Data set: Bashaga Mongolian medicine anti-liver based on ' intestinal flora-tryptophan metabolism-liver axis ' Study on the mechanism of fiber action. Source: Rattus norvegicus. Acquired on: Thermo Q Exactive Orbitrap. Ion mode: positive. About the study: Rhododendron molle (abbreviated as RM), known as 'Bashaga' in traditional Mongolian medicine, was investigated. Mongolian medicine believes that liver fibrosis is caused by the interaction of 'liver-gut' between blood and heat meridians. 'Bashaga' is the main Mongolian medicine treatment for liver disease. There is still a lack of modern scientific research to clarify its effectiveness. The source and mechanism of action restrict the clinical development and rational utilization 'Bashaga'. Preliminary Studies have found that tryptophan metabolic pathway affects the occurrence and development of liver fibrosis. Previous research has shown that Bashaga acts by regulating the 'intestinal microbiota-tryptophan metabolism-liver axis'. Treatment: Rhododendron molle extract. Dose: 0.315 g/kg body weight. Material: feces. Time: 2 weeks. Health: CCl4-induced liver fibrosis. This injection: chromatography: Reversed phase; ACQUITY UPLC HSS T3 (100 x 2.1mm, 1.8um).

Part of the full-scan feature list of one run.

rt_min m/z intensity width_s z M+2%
2.78 258.134 7.3e5 12 - -
2.78 277.093 7.0e5 8 - -
2.78 342.155 7.0e5 15 - -
2.78 210.076 6.8e5 19 - -
2.78 300.155 6.7e5 19 - -
2.78 263.114 6.5e5 8 - -
2.78 230.102 6.4e5 21 - -
2.78 265.118 6.2e5 23 - -
2.78 150.055 5.9e5 25 - -
2.78 258.145 5.7e5 19 - -
2.78 373.124 5.5e5 8 - -
2.78 228.087 5.5e5 21 - -
2.78 277.121 5.4e5 15 - -
2.78 286.176 5.4e5 36 - -
2.78 284.161 5.4e5 17 - -
2.78 298.140 5.3e5 10 - -
2.78 373.197 5.3e5 10 - -
2.78 168.102 5.3e5 17 - -
2.78 357.165 5.1e5 13 - -
2.78 114.067 4.8e5 21 - -
2.78 252.134 4.7e5 8 - -
2.78 185.092 4.5e5 19 - -
2.78 187.144 4.3e5 23 - -
2.78 281.113 3.8e5 15 - -
2.78 164.071 3.7e5 21 - -
2.78 306.145 3.7e5 17 - -
2.78 138.091 3.5e5 19 - -
2.78 343.150 3.5e5 23 - -
2.78 260.113 3.5e5 23 - -
2.78 285.108 3.4e5 10 - -
2.78 129.102 3.4e5 14 - -
2.78 170.118 3.4e5 12 - -
2.81 137.107 1.7e6 10 - -
2.81 167.118 1.7e6 10 - -
2.81 214.119 1.6e6 15 - -
2.81 262.111 1.4e6 10 - -
2.81 285.156 1.2e6 13 - -
2.81 182.068 1.1e6 10 - -
2.81 240.134 1.1e6 13 - -
2.81 216.159 8.1e5 10 - -
2.81 253.082 7.9e5 13 - -
2.81 207.113 7.2e5 21 - -
2.81 228.123 5.5e5 25 - -
2.81 111.044 4.6e5 19 - -
2.81 160.097 3.9e5 10 - -
2.81 266.150 3.6e5 25 - -
2.81 216.087 3.4e5 10 - -
2.81 299.124 3.3e5 21 - -
2.81 310.140 3.1e5 19 - -
2.85 355.186 2.3e6 10 - -
2.85 212.092 2.2e6 17 - -
2.85 148.039 2.2e6 8 - -
2.85 194.081 1.9e6 13 - -
2.85 184.108 1.7e6 10 - -
2.85 256.118 1.7e6 21 - -
2.85 183.113 1.6e6 8 - -
2.85 183.051 1.5e6 6 - -
2.85 229.118 1.3e6 15 - -
2.85 241.118 1.1e6 21 - -
2.85 282.145 1.1e6 10 - -
2.85 238.107 1.1e6 17 - -
2.85 246.145 1.0e6 21 - -
2.85 169.097 1.0e6 19 - -
2.85 156.077 1.0e6 19 - -
2.85 264.134 1.0e6 19 - -
2.85 305.134 9.9e5 17 - -
2.85 260.149 9.2e5 19 - -
2.85 354.202 8.5e5 19 - -
2.85 270.145 8.4e5 21 - -
2.85 216.134 8.4e5 10 - -
2.85 233.092 8.3e5 10 - -
2.85 208.097 7.4e5 13 - -
2.85 269.113 7.2e5 15 - -
2.85 211.144 7.1e5 29 - -
2.85 249.123 6.8e5 32 - -
2.85 256.129 6.6e5 17 - -
2.85 239.103 6.6e5 13 - -
2.85 206.092 5.3e5 13 - -
2.85 278.150 5.3e5 13 - -
2.85 147.113 5.1e5 23 - -
2.85 294.181 5.0e5 15 - -
2.85 325.139 4.9e5 19 - -
2.85 339.155 4.9e5 27 - -
2.85 140.034 4.8e5 15 - -
2.85 173.129 4.5e5 17 - -
2.85 326.171 4.5e5 21 - -
2.85 192.102 4.5e5 19 - -
2.85 334.140 4.4e5 13 - -
2.85 193.097 4.3e5 21 - -
2.85 301.140 4.2e5 21 - -
2.85 296.150 4.1e5 27 - -
2.85 312.144 4.0e5 27 - -
2.85 255.097 3.8e5 13 - -
2.85 309.145 3.8e5 27 - -
2.85 244.154 3.5e5 13 - -
2.85 296.124 3.0e5 13 - -
2.85 322.140 2.8e5 10 - -
2.88 254.139 2.5e6 10 - -
2.88 225.123 2.3e6 19 - -
2.88 281.150 2.2e6 17 1 -
2.88 251.139 2.0e6 19 - -
2.88 228.134 1.7e6 13 - -
2.88 280.166 1.6e6 10 - -
2.88 217.155 1.5e6 10 - -
2.88 253.155 1.5e6 17 - -
2.88 234.124 1.2e6 10 - -
2.88 252.123 9.6e5 21 - -
2.88 154.086 8.8e5 13 - -
2.88 114.964 8.4e5 29 - -
2.88 181.134 8.3e5 13 - -
2.88 169.061 6.9e5 8 - -
2.88 353.171 6.0e5 13 - -
2.88 284.149 5.7e5 25 - -
2.88 310.176 5.4e5 19 - -
2.88 204.160 5.0e5 13 - -
2.88 323.160 4.7e5 23 - -
2.88 346.197 4.2e5 8 - -
2.88 177.102 4.0e5 10 - -
2.88 263.103 3.9e5 10 - -
2.88 344.181 3.0e5 23 - -
2.88 272.113 3.0e5 8 - -
2.88 319.129 2.8e5 15 - -
2.92 208.133 2.3e6 10 - -
2.92 144.048 1.6e6 6 - -
2.92 279.134 1.0e6 15 - -
2.92 343.186 1.0e6 21 - -
2.92 238.144 9.1e5 10 - -
2.92 241.155 8.9e5 21 - -
2.92 154.050 8.3e5 10 - -
2.92 295.129 7.1e5 21 - -
2.92 259.165 6.9e5 17 - -
2.92 266.138 5.8e5 19 - -
2.92 178.991 5.7e5 90 - -
2.92 212.128 5.6e5 15 - -
2.92 364.223 5.5e5 8 - -
2.92 284.124 5.4e5 19 - -
2.92 272.160 4.8e5 23 - -
2.92 117.960 4.6e5 46 - -
2.92 213.087 4.6e5 21 - -
2.92 322.176 4.2e5 13 - -
2.92 381.227 4.2e5 19 - -
2.92 320.161 3.7e5 17 - -
2.92 311.124 3.6e5 13 - -
2.92 273.108 3.6e5 17 - -
2.92 326.160 3.5e5 19 - -
2.95 149.060 1.6e6 8 - -
2.95 103.055 1.4e6 8 - -
2.95 199.144 1.1e6 13 - -
2.95 200.092 1.0e6 13 - -
2.95 260.161 8.7e5 13 - -
2.95 237.123 7.8e5 31 - -
2.95 110.522 7.4e5 10 - -
2.95 221.092 6.9e5 15 - -
2.95 206.118 6.4e5 11 - -
2.95 355.150 5.8e5 17 - -
2.95 180.066 5.7e5 21 - -
2.95 236.103 5.1e5 21 - -
2.95 360.213 5.1e5 13 - -
2.95 350.171 4.6e5 13 - -
2.95 235.107 4.3e5 17 - -
2.95 113.968 2.4e5 19 - -
2.98 202.107 2.4e6 10 - -
2.98 265.155 2.3e6 13 1 -
2.98 131.049 1.5e6 8 - -
2.98 184.097 1.2e6 13 - -
2.98 233.150 1.2e6 10 - -
2.98 148.112 1.2e6 11 - -
2.98 244.118 1.0e6 15 - -
2.98 315.064 9.3e5 6 - -
2.98 116.071 9.1e5 31 - -
2.98 236.128 7.8e5 15 - -
2.98 219.113 7.4e5 13 - -
2.98 268.154 7.2e5 25 - -
2.98 362.171 7.1e5 8 - -
2.98 267.170 6.7e5 23 - -
2.98 242.150 6.4e5 11 - -
2.98 214.107 4.8e5 25 - -
2.98 301.176 4.7e5 23 - -
2.98 255.170 4.5e5 15 - -
2.98 338.171 4.5e5 15 - -
2.98 315.191 4.1e5 15 - -
2.98 125.986 4.0e5 23 - -
2.98 107.050 4.0e5 8 - -
2.98 318.145 3.8e5 13 - -
2.98 183.989 3.6e5 61 - -
2.98 310.165 2.7e5 23 - -
2.98 371.145 2.5e5 11 - -
3.02 140.071 1.4e6 15 - -
3.02 250.201 1.3e6 6 - -
3.02 203.139 1.2e6 10 - -
3.02 189.124 1.2e6 10 - -
3.02 339.191 1.0e6 17 - -
3.02 233.129 1.0e6 8 - -
3.02 216.123 9.0e5 8 - -
3.02 228.069 8.7e5 6 - -
3.02 253.118 8.7e5 29 - -
3.02 348.156 8.3e5 10 - -
3.02 314.207 7.7e5 11 - -
3.02 199.975 7.3e5 27 - -
3.02 218.093 7.0e5 10 - -
